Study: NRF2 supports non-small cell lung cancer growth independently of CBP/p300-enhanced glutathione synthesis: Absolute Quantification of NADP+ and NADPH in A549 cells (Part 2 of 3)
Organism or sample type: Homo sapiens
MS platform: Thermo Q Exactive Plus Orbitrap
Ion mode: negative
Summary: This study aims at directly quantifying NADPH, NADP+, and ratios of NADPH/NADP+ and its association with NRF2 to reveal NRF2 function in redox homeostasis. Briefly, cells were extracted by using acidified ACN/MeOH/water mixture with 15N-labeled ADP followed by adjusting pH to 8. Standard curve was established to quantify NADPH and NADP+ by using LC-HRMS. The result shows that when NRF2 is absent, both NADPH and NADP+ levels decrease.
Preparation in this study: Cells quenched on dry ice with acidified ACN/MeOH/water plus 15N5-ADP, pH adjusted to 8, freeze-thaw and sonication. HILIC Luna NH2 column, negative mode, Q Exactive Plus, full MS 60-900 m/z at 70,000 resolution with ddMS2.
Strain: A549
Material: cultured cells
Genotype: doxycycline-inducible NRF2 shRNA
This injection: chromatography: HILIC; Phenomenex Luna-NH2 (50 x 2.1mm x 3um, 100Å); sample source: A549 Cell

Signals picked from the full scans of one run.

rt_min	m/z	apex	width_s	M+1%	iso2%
0.76	281.037	1.4e5	3	-	-
0.76	174.060	3.3e5	8	-	-
0.76	364.239	2.9e5	5	-	-
0.76	499.329	1.6e5	4	-	-
0.77	207.070	1.2e6	7	-	-
0.77	485.313	1.1e6	7	24	-
0.77	191.995	9.1e5	8	-	-
0.77	433.297	7.6e5	7	-	-
0.77	419.281	7.1e5	6	29	-
0.77	523.329	7.1e5	8	27	-
0.77	199.034	5.4e5	6	-	-
0.77	461.292	4.6e5	8	-	-
0.77	525.344	4.2e5	6	-	-
0.77	229.024	3.6e5	6	-	-
0.77	125.007	3.6e5	7	-	-
0.77	463.308	3.3e5	8	-	-
0.77	318.069	3.0e5	6	-	-
0.77	317.034	2.6e5	6	-	-
0.77	463.272	2.2e5	8	-	-
0.77	432.048	2.2e5	7	-	-
0.77	554.371	2.1e5	6	-	-
0.77	456.996	2.1e5	23	-	-
0.77	541.303	2.0e5	6	-	-
0.77	259.112	1.9e5	6	-	-
0.77	505.319	1.4e5	8	-	-
0.77	482.302	1.3e5	2	-	-
0.77	347.212	1.2e5	2	-	-
0.77	497.313	1.4e6	6	27	-
0.77	539.324	7.7e5	6	29	-
0.77	468.287	6.1e5	6	-	-
0.77	553.340	5.4e5	8	-	-
0.77	467.302	5.1e5	8	-	-
0.77	509.313	5.0e5	8	-	-
0.77	537.344	4.0e5	6	-	-
0.77	569.334	3.2e5	7	-	-
0.77	390.255	3.1e5	6	-	-
0.77	447.276	3.0e5	7	-	-
0.77	551.324	2.9e5	6	-	-
0.77	307.115	2.8e5	5	-	-
0.77	217.101	2.6e5	5	-	-
0.77	555.318	2.4e5	8	-	-
0.77	635.358	2.4e5	7	-	-
0.77	481.318	2.2e5	4	-	-
0.77	343.224	2.2e5	5	-	-
0.77	153.029	2.1e5	11	-	-
0.77	418.250	2.0e5	4	-	-
0.77	532.984	2.0e5	6	-	-
0.77	599.382	1.9e5	8	-	-
0.77	480.287	1.8e5	4	-	-
0.77	81.953	1.5e5	5	-	-
0.77	385.002	1.5e5	2	-	-
0.77	229.044	1.1e5	1	-	-
0.78	126.004	1.6e6	9	-	-
0.78	236.066	1.2e6	5	-	-
0.78	435.276	7.4e5	6	-	-
0.78	527.324	6.5e5	6	30	-
0.78	453.287	3.3e5	6	-	-
0.78	346.974	3.1e5	7	-	-
0.78	257.047	3.0e5	3	-	-
0.78	537.308	2.4e5	3	-	-
0.78	114.020	2.4e5	8	-	-
0.78	172.023	2.4e5	6	-	-
0.78	406.249	2.3e5	6	-	-
0.78	357.134	2.3e5	4	-	-
0.78	365.223	2.2e5	4	-	-
0.78	399.038	2.2e5	7	-	-
0.78	483.298	2.2e5	5	-	-
0.78	213.086	2.1e5	7	-	-
0.78	565.340	1.9e5	6	-	-
0.78	270.102	1.9e5	7	-	-
0.78	581.334	1.7e5	8	-	-
0.78	552.357	1.6e5	3	-	-
0.78	465.286	1.3e5	3	-	-
0.78	691.385	1.2e5	8	-	-
0.78	104.036	1.4e6	7	-	-
0.78	145.098	9.8e5	7	-	-
0.78	449.292	8.8e5	9	-	-
0.78	83.025	7.5e5	10	-	-
0.78	513.308	4.8e5	7	27	-
0.78	525.308	4.5e5	7	-	-
0.78	491.302	3.8e5	8	-	-
0.78	222.050	3.6e5	5	-	-
0.78	510.297	2.6e5	6	-	-
0.78	493.318	2.2e5	6	-	-
0.78	93.046	2.1e5	6	-	-
0.78	211.064	2.1e5	8	-	-
0.78	496.282	2.1e5	5	-	-
0.78	258.047	1.8e5	4	-	-
0.78	322.113	1.7e5	4	-	-
0.78	471.297	1.7e5	7	-	-
0.78	568.981	1.7e5	5	-	-
0.78	190.055	1.7e5	5	-	-
0.78	223.038	1.3e5	3	-	-
0.78	197.043	1.3e5	2	-	-
0.78	420.973	1.1e5	2	-	-
0.79	285.101	1.5e6	7	-	-
0.79	193.054	1.2e6	6	-	-
0.79	176.043	7.3e5	6	22	-
0.79	141.034	4.0e5	19	-	-
0.79	494.302	3.8e5	6	-	-
0.79	541.340	3.4e5	6	-	-
0.79	119.017	3.3e5	6	-	-
0.79	567.318	3.2e5	5	-	-
0.79	479.302	2.6e5	6	-	-
0.79	489.287	2.2e5	6	-	-
0.79	206.006	1.8e5	6	-	-
0.79	338.969	1.7e5	6	-	-
0.79	207.969	1.5e5	3	-	-
0.79	445.297	1.3e5	7	-	-
0.79	141.038	2.8e5	8	-	-
0.79	253.075	2.1e5	5	-	-
0.79	650.982	1.6e5	7	-	-
0.79	334.145	1.4e5	5	-	-
0.79	448.261	1.3e5	3	-	-
0.79	431.281	1.1e5	2	-	-
0.80	477.287	3.6e5	8	-	-
0.80	519.297	1.6e5	4	-	-
0.80	387.251	1.6e5	7	-	-
0.80	412.946	1.5e5	15	-	-
0.80	592.927	9.7e4	9	-	-
0.80	257.070	5.7e5	10	-	-
0.80	495.298	2.8e5	7	-	-
0.80	521.313	1.3e5	5	-	-
0.80	614.988	1.1e5	9	-	-
0.80	192.070	1.0e5	3	-	-
0.81	272.089	1.5e5	3	-	-
0.81	277.123	1.4e5	6	-	-
0.81	291.102	1.2e5	3	-	-
0.81	297.103	1.1e5	3	-	-
0.81	281.108	2.1e5	9	-	-
0.81	280.985	1.6e5	4	-	-
0.81	581.370	1.4e5	4	-	-
0.81	539.359	9.7e4	2	-	-
0.82	383.015	1.1e5	8	-	-
0.82	320.165	9.0e4	5	-	-
0.82	73.030	5.9e5	39	-	-
0.82	139.986	1.0e5	4	-	-
0.83	126.997	1.8e5	4	-	-
0.83	494.949	1.6e5	11	-	-
0.83	274.132	1.2e5	5	-	-
0.83	168.078	1.0e5	2	-	-
0.83	64.007	8.1e4	2	-	-
0.83	99.007	1.4e6	2	-	-
0.83	374.245	2.7e5	18	-	-
0.83	305.082	2.3e5	9	-	-
0.83	292.966	1.2e5	7	-	-
0.83	650.013	8.1e4	2	-	-
0.84	117.002	8.2e4	9	-	-
0.84	172.098	1.3e5	2	-	-
0.84	142.026	1.3e5	7	-	-
0.84	202.026	1.2e5	13	-	-
0.84	307.985	1.0e5	12	-	-
0.84	333.262	8.1e4	3	-	-
0.84	740.959	6.6e4	4	-	-
0.85	61.989	8.5e5	5	-	-
0.85	166.018	3.6e5	10	-	-
0.85	172.081	3.3e5	9	-	-
0.85	365.267	1.1e5	9	-	-
0.85	613.003	1.0e5	7	-	-
0.85	502.976	7.8e4	10	-	-
0.85	447.036	9.0e4	6	-	-
0.86	402.269	7.2e4	2	-	-
0.86	99.007	1.5e6	1	-	-
0.87	61.988	9.8e5	1	-	-
0.87	614.929	9.5e4	2	-	-
0.87	486.960	8.3e4	6	-	-
0.87	398.983	7.1e4	3	-	-
0.87	399.038	7.0e4	2	-	-
0.87	200.129	2.0e5	6	-	-
0.87	156.997	1.9e5	2	-	-
0.87	354.016	1.9e5	2	-	-
0.87	280.985	1.3e5	5	-	-
0.87	127.006	1.2e5	3	-	-
0.88	301.167	1.8e5	3	-	-
0.88	279.990	1.5e5	15	-	-
0.88	323.003	9.7e4	2	-	-
0.88	376.964	3.6e5	17	-	-
0.88	156.984	2.0e5	9	-	-
0.88	311.169	1.9e5	12	-	-
0.88	140.973	1.0e5	2	-	-
0.88	591.972	1.0e5	2	-	-
0.88	434.266	8.6e4	7	-	-
0.88	436.020	8.4e4	5	-	-
0.88	323.999	7.6e4	2	-	-
0.88	561.993	6.9e4	4	-	-
0.89	144.025	1.9e5	2	-	-
0.89	466.954	1.8e5	15	-	-
0.89	658.958	1.6e5	2	-	-
0.89	486.975	1.4e5	13	-	-
0.89	362.988	1.1e5	8	-	-
0.89	216.988	9.1e4	4	-	-
0.89	264.953	7.3e4	10	-	-
0.89	344.958	6.4e5	17	9	-
0.89	141.035	3.4e5	7	-	-
0.89	141.040	1.1e5	2	-	-
0.89	503.005	1.1e5	16	-	-
0.89	502.949	1.0e5	12	-	-
0.89	65.016	7.5e4	2	-	-
0.89	141.046	7.4e4	3	-	-
0.89	575.998	7.4e4	3	-	-
